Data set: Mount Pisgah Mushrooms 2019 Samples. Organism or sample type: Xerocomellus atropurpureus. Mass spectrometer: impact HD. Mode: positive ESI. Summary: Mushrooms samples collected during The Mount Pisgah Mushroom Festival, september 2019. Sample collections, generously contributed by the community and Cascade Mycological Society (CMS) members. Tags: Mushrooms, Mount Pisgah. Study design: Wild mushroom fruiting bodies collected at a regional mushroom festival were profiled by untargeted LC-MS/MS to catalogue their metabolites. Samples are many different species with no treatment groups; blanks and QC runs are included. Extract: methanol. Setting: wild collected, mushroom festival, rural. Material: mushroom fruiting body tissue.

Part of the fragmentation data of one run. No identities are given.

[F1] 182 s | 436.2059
m/z: 110.0460; 111.0919; 115.9917; 120.0566; 143.9906; 144.0593; 162.0016; 187.0963; 290.1286; 361.1708
RelativeIntensity: 11; 12; 35; 10; 22; 12; 100; 32; 13; 10

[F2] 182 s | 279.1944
m/z: 105.0457; 110.0464; 149.0859; 150.0900; 191.0999; 192.1013; 193.1523; 194.1547; 209.1117; 279.1942
RelativeIntensity: 8; 7; 35; 8; 25; 7; 46; 7; 37; 100

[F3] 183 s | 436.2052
m/z: 69.0407; 111.0919; 115.9914; 143.9900; 159.0703; 162.0016; 163.0044; 187.0965; 290.1301; 361.1692
RelativeIntensity: 5; 9; 26; 33; 8; 100; 5; 44; 10; 7

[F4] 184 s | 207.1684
m/z: 95.0342; 103.0285; 105.0448; 106.0481; 137.0849; 138.0885; 149.0869; 150.0930; 205.1536; 207.1685
RelativeIntensity: 4; 3; 21; 3; 89; 5; 4; 3; 4; 100

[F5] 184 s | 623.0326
m/z: 393.9630; 413.9700; 415.9676; 455.9808; 475.9902; 477.9851; 540.0039; 541.0065; 558.0145; 623.0319
RelativeIntensity: 19; 10; 8; 15; 22; 29; 86; 11; 24; 100

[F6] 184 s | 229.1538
m/z: 79.0264; 103.0280; 105.0443; 106.0478; 115.0982; 125.0827; 130.0414; 144.0577; 183.1670; 229.1548
RelativeIntensity: 10; 14; 100; 17; 9; 29; 9; 25; 23; 73

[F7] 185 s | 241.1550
m/z: 79.0260; 103.0284; 105.0444; 106.0481; 137.0850; 149.0863; 150.0938; 172.0683; 198.0492; 241.1549
RelativeIntensity: 3; 4; 45; 3; 23; 5; 7; 3; 3; 100

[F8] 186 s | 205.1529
m/z: 77.0094; 79.0261; 95.0247; 103.0285; 105.0444; 106.0481; 137.0847; 149.0858; 159.0635; 205.1531
RelativeIntensity: 3; 12; 3; 7; 100; 5; 49; 12; 4; 27

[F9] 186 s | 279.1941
m/z: 105.0443; 149.0856; 150.0945; 164.1094; 191.1002; 209.1117; 210.1137; 220.1757; 222.0867; 279.1939
RelativeIntensity: 3; 11; 3; 3; 4; 23; 3; 5; 6; 100

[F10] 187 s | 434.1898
m/z: 75.9930; 127.0884; 159.0633; 160.0665; 162.0016; 179.0292; 202.1082; 233.0435; 287.1298; 359.1544
RelativeIntensity: 7; 16; 100; 10; 23; 22; 15; 8; 21; 8

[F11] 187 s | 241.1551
m/z: 79.0266; 103.0289; 105.0445; 106.0475; 109.0523; 137.0847; 138.0872; 149.0857; 150.0937; 241.1549
RelativeIntensity: 2; 7; 42; 2; 1; 22; 2; 5; 9; 100

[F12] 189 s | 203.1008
m/z: 91.0253; 103.0279; 105.0445; 115.0286; 117.0482; 137.0847; 143.0505; 144.0590; 145.0613; 149.0895
RelativeIntensity: 7; 7; 44; 8; 8; 6; 15; 100; 7; 9

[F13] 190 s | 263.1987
m/z: 105.0442; 130.0420; 135.0684; 147.0446; 158.0742; 176.0884; 193.1153; 194.1189; 197.1101; 263.1982
RelativeIntensity: 19; 9; 8; 13; 18; 55; 100; 14; 8; 34

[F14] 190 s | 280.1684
m/z: 105.0441; 137.0851; 144.0589; 145.0620; 153.0204; 190.1043; 207.1329; 208.1161; 278.1986; 280.1689
RelativeIntensity: 14; 98; 100; 11; 8; 21; 17; 11; 24; 18

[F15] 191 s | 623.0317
m/z: 393.9620; 413.9684; 415.9655; 455.9813; 475.9896; 477.9854; 540.0042; 541.0070; 558.0143; 623.0306
RelativeIntensity: 16; 10; 10; 14; 16; 30; 79; 10; 24; 100

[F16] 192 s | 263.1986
m/z: 130.0416; 134.0381; 148.0906; 158.0761; 176.0875; 177.0907; 193.1154; 194.1192; 246.1708; 263.1984
RelativeIntensity: 5; 6; 5; 18; 59; 5; 100; 13; 11; 97

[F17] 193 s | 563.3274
m/z: 86.0689; 129.0791; 132.0794; 201.1065; 212.0845; 228.1543; 247.1145; 311.1628; 341.2433; 426.1913
RelativeIntensity: 50; 100; 60; 54; 53; 40; 74; 27; 36; 45

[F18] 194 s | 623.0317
m/z: 331.9424; 393.9633; 413.9702; 415.9678; 455.9806; 475.9909; 477.9852; 540.0028; 558.0131; 623.0315
RelativeIntensity: 7; 18; 11; 10; 17; 17; 30; 82; 29; 100

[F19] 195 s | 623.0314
m/z: 393.9622; 413.9694; 415.9635; 455.9822; 475.9904; 477.9853; 540.0036; 541.0073; 558.0144; 623.0320
RelativeIntensity: 16; 10; 16; 14; 20; 30; 88; 10; 31; 100

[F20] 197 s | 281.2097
m/z: 95.0343; 137.0491; 151.1020; 155.0604; 165.1183; 193.1158; 207.1329; 211.1271; 225.1446; 281.2097
RelativeIntensity: 13; 31; 16; 8; 22; 16; 20; 26; 17; 100

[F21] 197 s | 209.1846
m/z: 83.0318; 84.9329; 137.0457; 137.0842; 139.1011; 140.1051; 153.1177; 154.1218; 207.1687; 209.1841
RelativeIntensity: 96; 8; 7; 21; 87; 9; 53; 7; 20; 100

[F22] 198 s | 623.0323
m/z: 331.9440; 393.9631; 413.9702; 415.9648; 455.9827; 475.9873; 477.9836; 540.0029; 558.0128; 623.0312
RelativeIntensity: 10; 17; 11; 11; 13; 19; 27; 75; 26; 100

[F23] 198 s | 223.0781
m/z: 105.0424; 110.0467; 130.9795; 134.0757; 151.1014; 152.1056; 155.0612; 156.0618; 167.1359; 221.1849
RelativeIntensity: 9; 24; 9; 7; 77; 12; 7; 17; 9; 100

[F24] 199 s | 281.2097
m/z: 95.0347; 137.0483; 151.1017; 165.1185; 193.1158; 207.1329; 208.1370; 211.1261; 225.1439; 281.2095
RelativeIntensity: 4; 15; 5; 39; 11; 23; 5; 7; 26; 100

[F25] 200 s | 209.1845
m/z: 83.0329; 96.0403; 109.0521; 137.0845; 139.1014; 140.1035; 153.1179; 154.1215; 207.1681; 209.1844
RelativeIntensity: 43; 4; 5; 7; 34; 8; 100; 8; 6; 99

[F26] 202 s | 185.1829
m/z: 84.9296; 88.0859; 97.9430; 115.0291; 115.0979; 183.0732; 185.1826
RelativeIntensity: 3; 3; 4; 3; 41; 3; 100

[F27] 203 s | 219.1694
m/z: 79.0256; 103.0288; 105.0445; 106.0480; 149.0856; 219.1697
RelativeIntensity: 6; 9; 100; 8; 12; 40

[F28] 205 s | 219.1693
m/z: 79.0266; 103.0285; 105.0200; 105.0445; 106.0476; 149.0859; 219.1694
RelativeIntensity: 6; 10; 2; 100; 6; 11; 42

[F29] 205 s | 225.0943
m/z: 97.0497; 110.0470; 138.0932; 141.0088; 144.0567; 153.1173; 154.1236; 167.1339; 169.0412; 223.2003
RelativeIntensity: 76; 4; 3; 5; 4; 77; 3; 32; 5; 100

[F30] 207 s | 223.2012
m/z: 97.0499; 105.0451; 107.0263; 153.1172; 154.1216; 167.1343; 168.1361; 181.1541; 221.1841; 223.2007
RelativeIntensity: 45; 3; 2; 32; 3; 63; 5; 3; 14; 100
